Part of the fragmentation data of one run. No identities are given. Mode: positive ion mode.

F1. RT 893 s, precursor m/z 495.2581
VERY STRONG at m/z 382.1481.
STRONG at m/z 212.1421; 251.1981; 269.1820; 383.1651.
MEDIUM at m/z 227.1431; 270.1451; 284.1340; 381.0710; 392.1891; 393.1291; 410.2880; 476.2090; 477.0780.

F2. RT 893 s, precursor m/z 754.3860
VERY STRONG at m/z 641.3170.
STRONG at m/z 642.2740.
MEDIUM at m/z 318.1831; 324.2111; 403.1851; 431.1771; 494.3051; 613.2831; 614.3071; 726.3701; 727.4070.
WEAK at m/z 432.2421; 640.5811; 736.3221.

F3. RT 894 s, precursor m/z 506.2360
VERY STRONG at m/z 431.2251.
STRONG at m/z 318.1471; 403.2241.
MEDIUM at m/z 261.0850; 319.1641; 336.1450; 404.1620; 432.1510; 488.2981.
WEAK at m/z 171.0661; 233.1550; 290.0670; 433.2641; 460.1960.

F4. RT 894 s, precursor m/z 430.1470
VERY STRONG at m/z 313.1501; 384.1681; 412.1800.
STRONG at m/z 295.0800; 314.0851; 370.1750; 385.1811; 411.2771; 413.1530.
MEDIUM at m/z 331.1431; 371.2180; 386.1311; 401.2041; 402.1741.

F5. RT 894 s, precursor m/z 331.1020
VERY STRONG at m/z 213.0781; 241.0781; 295.0571.
STRONG at m/z 242.1891; 259.0270; 267.1111; 285.0500; 313.1041.
MEDIUM at m/z 257.1400; 271.0231; 277.0260; 283.0551; 286.0451; 303.2081.

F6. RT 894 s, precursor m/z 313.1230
VERY STRONG at m/z 267.1281.
STRONG at m/z 283.1040; 295.0521.
MEDIUM at m/z 240.1531; 241.1831; 251.0271; 253.0580; 257.0781; 268.0800; 269.1190; 284.0800; 285.1301; 294.2241; 296.0831.

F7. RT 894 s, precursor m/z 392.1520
VERY STRONG at m/z 373.0681.
STRONG at m/z 120.1361; 364.1300; 374.1100; 375.1221.
MEDIUM at m/z 213.0661; 261.1041; 279.0521; 310.0831; 345.1201; 346.1471; 347.1581; 363.1731; 365.1211.

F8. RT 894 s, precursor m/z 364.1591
VERY STRONG at m/z 120.0951; 244.0601.
STRONG at m/z 245.0640; 346.0930; 347.2010.
MEDIUM at m/z 218.2441; 278.1221; 290.0980; 303.9041; 307.0751; 318.1351; 319.1371; 336.1391; 345.0741.

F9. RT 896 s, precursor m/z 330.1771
VERY STRONG at m/z 245.0521.
STRONG at m/z 313.1750.
MEDIUM at m/z 182.1441; 230.1840; 231.0330; 232.1461; 246.0231; 285.0990; 301.1600; 303.2050; 312.0770; 314.1341.
WEAK at m/z 228.0971; 261.9530.

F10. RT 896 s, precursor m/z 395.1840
VERY STRONG at m/z 367.1711.
STRONG at m/z 350.0930.
MEDIUM at m/z 267.0461; 350.9171; 352.1911; 366.1610; 377.1851; 378.0991.
WEAK at m/z 282.0421; 285.1821; 348.1291; 349.1660; 368.1651; 376.0940.

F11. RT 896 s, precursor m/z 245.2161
VERY STRONG at m/z 86.0461.
MEDIUM at m/z 199.2410; 204.0551; 227.1581.
WEAK at m/z 87.0590; 188.9651; 200.0901; 203.0831; 217.1910; 218.0771; 242.0231.

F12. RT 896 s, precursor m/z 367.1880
VERY STRONG at m/z 266.0261; 285.0611; 350.1831.
STRONG at m/z 257.0301; 262.1271; 267.1051; 282.0311; 349.1561.
MEDIUM at m/z 254.0531; 284.1230; 321.1281; 338.1021; 339.1880; 340.0621.

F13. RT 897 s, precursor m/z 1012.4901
VERY STRONG at m/z 994.4510.
STRONG at m/z 995.5150.
MEDIUM at m/z 881.3281; 884.3911; 899.3630; 967.4540; 984.5231; 985.4661.
WEAK at m/z 753.3890; 771.3600; 797.4401; 824.4291; 842.4341; 900.4051.

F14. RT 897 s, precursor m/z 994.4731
VERY STRONG at m/z 966.4750; 976.4271; 977.4590.
STRONG at m/z 881.4221; 882.3781; 967.4590.
MEDIUM at m/z 564.3370; 677.4191; 736.4120; 807.4200; 866.3881; 923.4271; 924.3340; 958.4821.

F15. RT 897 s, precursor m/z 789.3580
VERY STRONG at m/z 601.2681.
STRONG at m/z 573.3510; 602.2380.
MEDIUM at m/z 488.2111; 574.3311.
WEAK at m/z 403.1431; 431.3181; 460.1811; 489.1981; 583.2861; 603.2701; 714.3021; 755.1650; 771.3500.

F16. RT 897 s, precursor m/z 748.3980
VERY STRONG at m/z 635.3041.
STRONG at m/z 636.3541.
MEDIUM at m/z 425.2981; 488.2770; 516.3461; 663.3110; 664.2350.
WEAK at m/z 426.2201; 538.1981; 539.2731; 595.2811; 596.3801; 621.2541; 637.1841.

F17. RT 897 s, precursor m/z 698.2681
VERY STRONG at m/z 595.3381.
STRONG at m/z 596.2200; 641.2361.
MEDIUM at m/z 482.2301; 483.2681; 510.2330; 528.1661; 529.1490; 579.2350; 585.2390; 623.3281; 624.1620; 642.2761.
WEAK at m/z 653.9590.

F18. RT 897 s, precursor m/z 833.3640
VERY STRONG at m/z 814.3951; 815.3391; 816.3071.
STRONG at m/z 730.3461; 758.3370; 786.3791; 789.3281; 790.2961; 796.3231.
MEDIUM at m/z 533.4180; 641.5530; 804.3350; 805.2101; 806.2421.

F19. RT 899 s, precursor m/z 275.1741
VERY STRONG at m/z 257.1581.
MEDIUM at m/z 219.1410; 230.9191; 232.0940; 246.2141; 247.1701; 248.1211; 258.0710.
WEAK at m/z 141.9060; 193.1131; 206.9910; 259.1670; 260.0620; 273.2381.

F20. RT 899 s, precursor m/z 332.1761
VERY STRONG at m/z 257.1251.
STRONG at m/z 314.1650; 315.1721.
MEDIUM at m/z 258.1171; 275.2021; 285.1240; 286.1560; 287.1561; 288.1730; 289.1121; 303.1400; 304.1271; 305.1230; 313.2391.

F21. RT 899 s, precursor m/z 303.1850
VERY STRONG at m/z 204.1171.
STRONG at m/z 247.0871; 258.0410; 261.0481; 275.1900.
MEDIUM at m/z 190.0951; 204.9931; 235.0161; 257.1591; 274.1281; 276.1111; 284.1060; 285.1900; 286.1780.

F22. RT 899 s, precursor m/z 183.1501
VERY STRONG at m/z 155.1881.
MEDIUM at m/z 70.0331; 127.0781; 156.1561.
WEAK at m/z 98.1061; 139.1581.

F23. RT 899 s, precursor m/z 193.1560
VERY STRONG at m/z 175.1361.
STRONG at m/z 105.0961; 165.0461.
MEDIUM at m/z 70.0520; 107.1391; 119.0470; 133.1291; 151.1511; 152.0651; 164.0750; 166.0321.
WEAK at m/z 95.0281; 135.1551; 138.1331.

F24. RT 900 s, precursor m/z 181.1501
VERY STRONG at m/z 153.0761.
STRONG at m/z 86.0771; 125.0871.
MEDIUM at m/z 68.0811; 70.0680; 113.0701; 136.1461; 154.0240; 165.0321.
WEAK at m/z 124.0841; 139.1361; 163.0930; 164.1370; 166.9291.

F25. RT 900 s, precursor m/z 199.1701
VERY STRONG at m/z 86.0611; 136.1701.
STRONG at m/z 153.1441; 154.0991; 171.0971.
MEDIUM at m/z 143.0981; 157.0281; 170.0741; 172.0721; 181.1351; 182.0731.
WEAK at m/z 114.0550; 144.1300; 183.0151.

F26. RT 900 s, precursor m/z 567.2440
VERY STRONG at m/z 539.2031; 549.1600; 550.2181.
STRONG at m/z 402.1951; 520.2571; 522.2701; 531.2090; 538.2480; 540.1411; 548.2120.
MEDIUM at m/z 405.3040; 501.1721; 502.1470; 519.2350.

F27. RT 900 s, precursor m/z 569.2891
VERY STRONG at m/z 540.2881; 550.2300; 551.1940.
STRONG at m/z 358.0710; 503.0391; 524.1320; 541.1691.
MEDIUM at m/z 455.0610; 469.1641; 504.8521; 532.4081; 533.1910; 542.3051; 552.2101.

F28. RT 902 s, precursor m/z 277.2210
VERY STRONG at m/z 121.1270; 135.0860.
STRONG at m/z 149.0641; 259.1541.
MEDIUM at m/z 107.0230; 109.0890; 122.0491; 163.1340; 177.0230; 179.1731; 195.2221; 209.2550; 221.1700; 241.2231.

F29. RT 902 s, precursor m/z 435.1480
VERY STRONG at m/z 407.1741; 417.1831.
STRONG at m/z 232.1430; 291.0301; 379.1020; 408.2251; 418.1911.
MEDIUM at m/z 321.2661; 322.1560; 336.3130; 380.1691; 389.1080; 390.1771; 392.1360.

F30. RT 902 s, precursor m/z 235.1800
VERY STRONG at m/z 217.1991.
STRONG at m/z 147.1481.
MEDIUM at m/z 109.0961; 111.1151; 125.1471; 131.0391; 145.0681; 159.0671; 165.1261; 175.2251; 199.1701; 207.0831.
WEAK at m/z 119.1360; 193.0490.

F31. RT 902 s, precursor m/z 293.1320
VERY STRONG at m/z 265.0861.
MEDIUM at m/z 189.1951; 217.1601; 235.1821; 246.1321; 249.1091; 251.1211; 264.1941; 266.0760; 274.1601; 275.1600; 283.1261; 284.0581.
WEAK at m/z 236.1480.

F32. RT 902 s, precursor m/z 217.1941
VERY STRONG at m/z 147.1271; 159.1311.
STRONG at m/z 107.0961; 111.0431; 145.1140; 173.1751; 175.1120; 189.1231; 199.0781.
MEDIUM at m/z 131.0171; 133.0660; 157.0081; 160.8061; 190.0291.

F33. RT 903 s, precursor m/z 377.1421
VERY STRONG at m/z 243.1081.
MEDIUM at m/z 244.0881; 359.0211.
WEAK at m/z 257.1131; 334.0990; 360.1581.

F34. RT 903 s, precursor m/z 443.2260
VERY STRONG at m/z 425.1580.
STRONG at m/z 415.1710; 416.0771; 426.1441.
MEDIUM at m/z 300.7090; 313.0690; 331.1160; 341.1371; 359.1040; 396.2271; 398.1781; 400.1411; 407.1750; 424.1500.

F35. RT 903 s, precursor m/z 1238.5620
VERY STRONG at m/z 1220.5541.
STRONG at m/z 1210.5190; 1211.6311; 1221.5071.
MEDIUM at m/z 638.5001; 711.3271; 729.4280; 808.3580; 842.3490; 955.5391; 1068.5341; 1125.4940; 1202.5990; 1219.8060.

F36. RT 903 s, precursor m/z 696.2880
VERY STRONG at m/z 659.2421; 677.2350; 678.2170.
STRONG at m/z 568.1721; 630.4471; 650.3041; 651.2061; 660.1440; 661.1891; 667.2880; 668.3541; 669.3810; 679.1830; 688.5840.

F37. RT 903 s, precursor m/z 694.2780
VERY STRONG at m/z 676.2021.
STRONG at m/z 598.2610; 628.2590; 651.2701; 658.3580; 659.3600; 667.2001; 677.1820; 685.3130.
MEDIUM at m/z 579.2640; 581.3360; 596.3541; 664.3011; 666.2890.

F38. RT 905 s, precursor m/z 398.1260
VERY STRONG at m/z 309.1181; 350.0920.
STRONG at m/z 351.0840; 380.1020.
MEDIUM at m/z 261.0221; 310.0310; 327.1270; 352.1120; 354.0930; 369.1320; 379.3611; 381.0901.
WEAK at m/z 281.0980; 370.0410.

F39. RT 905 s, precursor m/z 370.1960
VERY STRONG at m/z 257.0881; 281.1951; 352.1551; 353.1490.
STRONG at m/z 239.9581; 258.0370; 284.0390; 293.1261; 311.0361; 323.1850; 324.1851; 325.2890; 326.1131; 351.2461.

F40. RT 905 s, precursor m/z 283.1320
VERY STRONG at m/z 255.1691.
MEDIUM at m/z 237.1151; 239.1121; 241.0621; 254.0941; 264.0760; 265.1010; 266.0110.
WEAK at m/z 211.1571; 223.0990; 238.1031; 240.1920; 247.1531; 256.1381.

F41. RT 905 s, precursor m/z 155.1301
VERY STRONG at m/z 86.0521.
MEDIUM at m/z 114.0440.
WEAK at m/z 87.0070; 99.1111; 128.0390; 150.0751.

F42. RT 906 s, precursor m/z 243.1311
VERY STRONG at m/z 172.0861; 198.0771; 200.0370.
STRONG at m/z 226.0361.
MEDIUM at m/z 173.0281; 199.0340; 201.0171; 216.0840.
WEAK at m/z 188.1281; 197.0750; 215.1820; 217.0471; 224.0060; 227.0780.

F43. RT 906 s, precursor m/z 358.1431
VERY STRONG at m/z 330.1271.
MEDIUM at m/z 243.0730; 275.0261; 290.8581; 311.3600; 312.1021; 313.0880; 315.2530; 316.1230; 329.2201; 331.1540; 339.2910; 340.1481; 341.1591.

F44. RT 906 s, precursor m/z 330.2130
VERY STRONG at m/z 216.1371; 245.1261; 301.1221; 311.1880; 312.1311; 313.0250.
STRONG at m/z 186.1271; 246.0481; 261.9320; 274.2531; 275.0540; 284.1251; 302.1680; 303.0751.

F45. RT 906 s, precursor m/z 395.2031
VERY STRONG at m/z 367.2310.
STRONG at m/z 350.1080.
MEDIUM at m/z 267.0630; 282.1291; 305.1400; 349.2261; 351.0070; 352.1631; 366.3231; 368.1040; 376.1421; 377.1591; 378.1210.
WEAK at m/z 348.1211.

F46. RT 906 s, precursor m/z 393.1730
VERY STRONG at m/z 375.1770.
STRONG at m/z 347.2310; 365.2001; 366.1230; 376.1920.
MEDIUM at m/z 237.0281; 263.0991; 279.0240; 280.1771; 305.1280; 333.2380; 348.1431; 350.1851; 357.2511.

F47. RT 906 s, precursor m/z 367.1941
VERY STRONG at m/z 350.1421.
STRONG at m/z 255.0341; 262.0781; 266.1400; 282.0911; 339.0721; 348.1271; 349.2021.
MEDIUM at m/z 254.0630; 321.1270; 322.0921; 323.1351; 338.2391; 340.1240.

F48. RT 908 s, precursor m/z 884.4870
VERY STRONG at m/z 856.4860; 866.4460.
STRONG at m/z 771.3240; 857.4741; 867.4460.
MEDIUM at m/z 601.2740; 669.3440; 696.3990; 714.3571; 715.3521; 753.3851; 772.4351; 782.4691; 839.3401.

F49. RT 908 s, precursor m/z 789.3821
VERY STRONG at m/z 601.2900.
STRONG at m/z 573.2781; 602.3500.
MEDIUM at m/z 431.2841; 488.1991; 574.2811; 583.2401.
WEAK at m/z 318.1631; 386.1951; 403.2341; 556.2220; 574.9090; 714.3461; 771.3531.

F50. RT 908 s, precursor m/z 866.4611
VERY STRONG at m/z 566.2791; 753.4250; 838.4371.
STRONG at m/z 548.2200; 651.2780; 679.4091; 696.4161; 713.4191; 754.3710; 839.3710; 848.3281; 849.3730.
MEDIUM at m/z 509.2300; 781.2940.

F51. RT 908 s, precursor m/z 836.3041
VERY STRONG at m/z 399.1941; 666.2581.
STRONG at m/z 456.1611; 667.3250.
MEDIUM at m/z 286.1110; 400.1790; 438.1981; 457.1611; 551.2581; 703.3851; 704.2421; 721.3390; 722.2111.
WEAK at m/z 353.1580.

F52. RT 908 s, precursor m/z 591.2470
VERY STRONG at m/z 387.1151; 572.1670; 573.2391.
STRONG at m/z 546.1841; 555.1821; 562.2491; 563.2140; 574.1351.
MEDIUM at m/z 331.1400; 403.1761; 475.1971; 476.1690; 478.1400; 564.2241.

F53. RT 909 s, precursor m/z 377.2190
VERY STRONG at m/z 289.1501; 359.1861.
STRONG at m/z 230.1531; 341.1461.
MEDIUM at m/z 148.0881; 184.0791; 231.0881; 243.1661; 290.1121; 291.0380; 329.1801; 342.2271; 349.2531; 360.2090.

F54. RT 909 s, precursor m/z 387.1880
VERY STRONG at m/z 358.1470; 359.1551; 369.1721.
STRONG at m/z 293.1201; 339.1731; 341.1281; 360.1440; 368.3200; 370.2031.
MEDIUM at m/z 273.0231; 340.1971; 342.1381; 343.1371; 344.1920.

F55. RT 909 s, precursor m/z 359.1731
VERY STRONG at m/z 246.1540; 331.1880; 341.1631; 342.1901.
STRONG at m/z 259.3101; 274.1210; 275.2640; 314.1291; 315.2451; 340.1951.
MEDIUM at m/z 239.0651; 247.1961; 311.1630; 316.1080.

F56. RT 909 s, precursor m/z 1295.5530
VERY STRONG at m/z 1277.5400.
STRONG at m/z 1278.5421.
MEDIUM at m/z 923.3180; 1054.4861; 1125.5360; 1164.4551; 1165.3521; 1167.5741; 1182.4620; 1259.4890; 1260.5150; 1267.5870; 1268.5211; 1276.6851.

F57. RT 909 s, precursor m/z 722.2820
VERY STRONG at m/z 704.2720.
STRONG at m/z 656.1910; 678.3470; 694.3630; 695.1480; 705.1920.
MEDIUM at m/z 417.2140; 609.3500; 610.0700; 676.2490; 677.3970; 679.2621; 686.2300; 687.4800.

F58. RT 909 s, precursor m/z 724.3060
VERY STRONG at m/z 705.2070; 706.2861.
STRONG at m/z 610.1291; 611.1921; 612.1821; 678.3181; 687.3231; 695.3491; 696.2870; 697.2761; 707.2220.
MEDIUM at m/z 553.1691; 676.9391; 710.7751.

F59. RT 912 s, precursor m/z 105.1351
VERY STRONG at m/z 79.0520.
MEDIUM at m/z 76.9920; 77.9820; 80.0400.
WEAK at m/z 86.9721.

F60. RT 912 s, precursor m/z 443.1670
VERY STRONG at m/z 414.2231; 415.1461; 425.1990; 426.1831.
STRONG at m/z 397.1800; 416.2110; 424.1871.
MEDIUM at m/z 323.1131; 330.1161; 369.2001; 394.1641; 396.1780; 398.1161; 426.9801.

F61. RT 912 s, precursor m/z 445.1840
VERY STRONG at m/z 426.2111; 427.2141; 429.1360.
STRONG at m/z 399.1880; 414.1501; 416.2281; 417.1930.
MEDIUM at m/z 313.2550; 331.0921; 351.2060; 369.2170; 398.2521; 415.2261; 428.2991.

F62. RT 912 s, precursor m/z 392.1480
VERY STRONG at m/z 291.0970.
STRONG at m/z 309.1060.
MEDIUM at m/z 263.0181; 292.0691; 293.1281; 310.0690; 346.1541; 374.1060; 375.1530.
WEAK at m/z 263.9460; 293.9590; 347.2121; 348.1640; 364.1120.

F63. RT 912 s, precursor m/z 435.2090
VERY STRONG at m/z 407.1820.
STRONG at m/z 408.0951; 417.2380; 418.1651.
MEDIUM at m/z 291.1220; 322.2530; 323.1600; 379.1951; 389.1091; 390.1981; 391.2901; 392.1130; 406.2491.
WEAK at m/z 266.1571.

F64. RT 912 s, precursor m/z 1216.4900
VERY STRONG at m/z 836.3470.
MEDIUM at m/z 399.2180; 456.2401; 666.3671; 837.3250.
WEAK at m/z 721.2501; 761.3151; 818.3630; 838.2960; 949.3560; 1101.4890; 1102.3811; 1198.3640; 1199.5161.

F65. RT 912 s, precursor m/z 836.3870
VERY STRONG at m/z 399.1700; 666.2531.
STRONG at m/z 456.1650; 667.2950.
MEDIUM at m/z 286.1960; 400.1880; 410.1221; 438.2260; 457.1081; 551.2681; 703.3311; 721.2751; 722.3541; 723.3491.

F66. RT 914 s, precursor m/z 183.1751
VERY STRONG at m/z 138.1521; 155.1541.
MEDIUM at m/z 70.0541; 127.0831; 156.1321.
WEAK at m/z 128.0130; 165.0640.

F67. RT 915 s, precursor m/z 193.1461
VERY STRONG at m/z 175.1380.
STRONG at m/z 105.0901.
MEDIUM at m/z 70.0031; 119.1041; 121.1011; 133.0931; 135.0961; 151.0671; 152.0491; 164.0841; 165.0701; 166.0871.
WEAK at m/z 87.0841; 150.1451.

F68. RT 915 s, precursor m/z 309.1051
VERY STRONG at m/z 281.0481.
STRONG at m/z 263.0821; 278.0831.
MEDIUM at m/z 211.0381; 250.0951; 251.0261; 253.0841; 264.0381; 279.0660; 280.0930; 282.0370; 291.0920; 292.0840.
WEAK at m/z 276.0860.

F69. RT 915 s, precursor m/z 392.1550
VERY STRONG at m/z 291.0481.
STRONG at m/z 309.0941.
MEDIUM at m/z 263.0861; 292.0610; 293.0661; 310.0991; 346.1351; 348.1861; 374.0581.
WEAK at m/z 264.1230; 293.9810; 330.0230; 347.1861; 375.1320.

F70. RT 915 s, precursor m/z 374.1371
VERY STRONG at m/z 330.0981; 331.0771.
STRONG at m/z 247.0311; 282.1301; 300.1330; 302.1521; 328.1461; 346.0941.
MEDIUM at m/z 246.0861; 283.0790; 303.1280; 329.0930; 332.0490; 347.1151.

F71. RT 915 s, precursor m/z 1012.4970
VERY STRONG at m/z 994.4561.
STRONG at m/z 995.4570.
MEDIUM at m/z 881.4440; 884.3450; 899.4001; 967.4310; 984.4360.
WEAK at m/z 797.3240; 824.4400; 842.4700; 866.4670; 882.3940; 910.4200; 985.5381.

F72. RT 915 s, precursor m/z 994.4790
VERY STRONG at m/z 966.4681; 976.4880.
STRONG at m/z 881.3771; 967.4731; 977.4141.
MEDIUM at m/z 506.1581; 676.3521; 677.3961; 807.3370; 866.3701; 882.3751; 892.4091; 909.4371; 923.4891.

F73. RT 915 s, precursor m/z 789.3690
VERY STRONG at m/z 601.2601.
STRONG at m/z 573.3041; 602.3121.
MEDIUM at m/z 488.1311; 574.3190.
WEAK at m/z 318.1461; 431.3100; 460.2501; 489.2971; 556.2590; 583.2620; 603.1951; 714.3671; 715.4431.

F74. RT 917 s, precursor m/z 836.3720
VERY STRONG at m/z 399.2421; 666.3240.
STRONG at m/z 456.2101; 667.3130.
MEDIUM at m/z 286.1581; 341.1331; 400.1650; 438.1830; 457.2500; 551.2421; 721.2980; 722.2650; 723.2810.
WEAK at m/z 552.1960.

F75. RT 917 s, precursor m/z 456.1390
VERY STRONG at m/z 286.1631; 341.1371.
MEDIUM at m/z 171.0821; 266.1281; 284.1561; 287.1400; 342.0100; 399.1610; 438.1691.
WEAK at m/z 143.0650; 266.7680; 285.0370; 420.3011; 439.2141.

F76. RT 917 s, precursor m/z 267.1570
VERY STRONG at m/z 239.1150.
STRONG at m/z 257.1260.
MEDIUM at m/z 195.0911; 240.0030.
WEAK at m/z 169.0621; 211.1381; 221.1200; 227.1401; 237.1871; 249.1091; 258.0690.

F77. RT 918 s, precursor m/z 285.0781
VERY STRONG at m/z 267.1100.
MEDIUM at m/z 268.0131.
WEAK at m/z 255.0701.

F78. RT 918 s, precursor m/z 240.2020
VERY STRONG at m/z 222.1561.
MEDIUM at m/z 195.0781; 196.0821; 211.1231; 212.1171; 213.1210.
WEAK at m/z 120.9971; 169.1191; 170.1191; 197.0341; 198.0241; 214.0340; 221.1481; 223.1140.

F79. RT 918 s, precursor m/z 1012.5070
VERY STRONG at m/z 994.5050; 995.4551.
MEDIUM at m/z 797.4280; 824.4310; 842.4140; 881.3880; 884.3921; 899.4290; 967.4691; 984.4391; 985.4510.
WEAK at m/z 866.5121; 867.5560; 996.4911.

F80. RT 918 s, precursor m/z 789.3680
VERY STRONG at m/z 601.2720.
STRONG at m/z 602.3030.
MEDIUM at m/z 488.2511; 573.3051; 574.2590.
WEAK at m/z 583.4131; 600.6680; 603.0950; 714.2621; 771.3640.

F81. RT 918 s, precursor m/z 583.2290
VERY STRONG at m/z 555.1761; 564.2411; 565.2781.
STRONG at m/z 468.1320; 470.1551; 554.1970.
MEDIUM at m/z 466.1771; 469.1420; 521.9401; 538.1870; 539.1581; 556.1691; 557.1260; 566.2361.

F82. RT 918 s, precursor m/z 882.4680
VERY STRONG at m/z 769.3391.
STRONG at m/z 712.3860; 854.4440.
MEDIUM at m/z 573.3290; 599.2751; 601.3621; 770.4030.
WEAK at m/z 452.2310; 488.2501; 571.2480; 672.3130; 713.3850; 855.4570; 864.4280.

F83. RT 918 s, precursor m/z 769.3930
VERY STRONG at m/z 599.2820; 712.3470.
STRONG at m/z 488.2041; 571.2770; 713.3201.
MEDIUM at m/z 282.1991; 452.2350; 460.2921; 489.2100; 572.2941; 600.2900; 656.3091; 741.4081; 751.2870.

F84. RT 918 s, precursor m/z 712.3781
VERY STRONG at m/z 599.2910.
STRONG at m/z 600.2980.
MEDIUM at m/z 318.1981; 431.1670; 571.2401; 572.3051; 684.3730.
WEAK at m/z 282.1480; 403.2231; 452.3040; 502.2110; 559.3361; 685.4061; 694.4301.

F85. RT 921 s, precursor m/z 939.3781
VERY STRONG at m/z 723.3531; 882.3741.
STRONG at m/z 641.3000; 655.2711; 698.2850; 724.3671; 811.3210; 812.3231; 883.3641; 921.2971.
MEDIUM at m/z 553.2531; 769.3491; 864.3151; 922.3190.

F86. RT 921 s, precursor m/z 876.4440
VERY STRONG at m/z 706.3080; 763.3521; 791.3651.
STRONG at m/z 593.2820; 595.2661; 707.2891; 723.3240; 764.3300; 792.3541.
MEDIUM at m/z 596.2391; 666.3741; 724.3060; 749.2781; 858.4061.

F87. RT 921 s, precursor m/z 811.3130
VERY STRONG at m/z 595.2640; 641.2761; 754.3091.
STRONG at m/z 527.2330; 596.2730; 698.2740; 755.3951; 793.2941.
MEDIUM at m/z 482.2211; 494.2780; 510.1741; 642.2660; 699.2350; 736.2961.

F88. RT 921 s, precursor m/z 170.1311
VERY STRONG at m/z 142.0261.
MEDIUM at m/z 115.0230.
WEAK at m/z 71.9990; 115.9410; 124.1091; 165.1240.

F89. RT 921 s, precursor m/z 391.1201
VERY STRONG at m/z 373.1301.
STRONG at m/z 372.1971; 374.1190.
MEDIUM at m/z 259.1181; 279.1211; 309.0921; 310.0721; 333.1671; 344.1851; 345.2021; 346.2231; 362.2030; 363.1610; 364.1660.

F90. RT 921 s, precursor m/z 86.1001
VERY STRONG at m/z 68.0130.
MEDIUM at m/z 68.9500.
WEAK at m/z 57.9290.

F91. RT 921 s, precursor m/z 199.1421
VERY STRONG at m/z 86.0781.
STRONG at m/z 136.1390; 153.1011; 154.0621; 171.0661.
MEDIUM at m/z 143.0311; 170.1290; 172.0380; 181.1441; 182.1411.
WEAK at m/z 131.0120; 137.1351; 155.1450; 180.0390.

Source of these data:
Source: Trichophyton erinacei
Acquired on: Orbitrap Fusion
Material: culture broth extract
Strain: IMI 101051
Medium: Sabouraud dextrose broth
Extract: HP-20 resin, acetone eluate
Title: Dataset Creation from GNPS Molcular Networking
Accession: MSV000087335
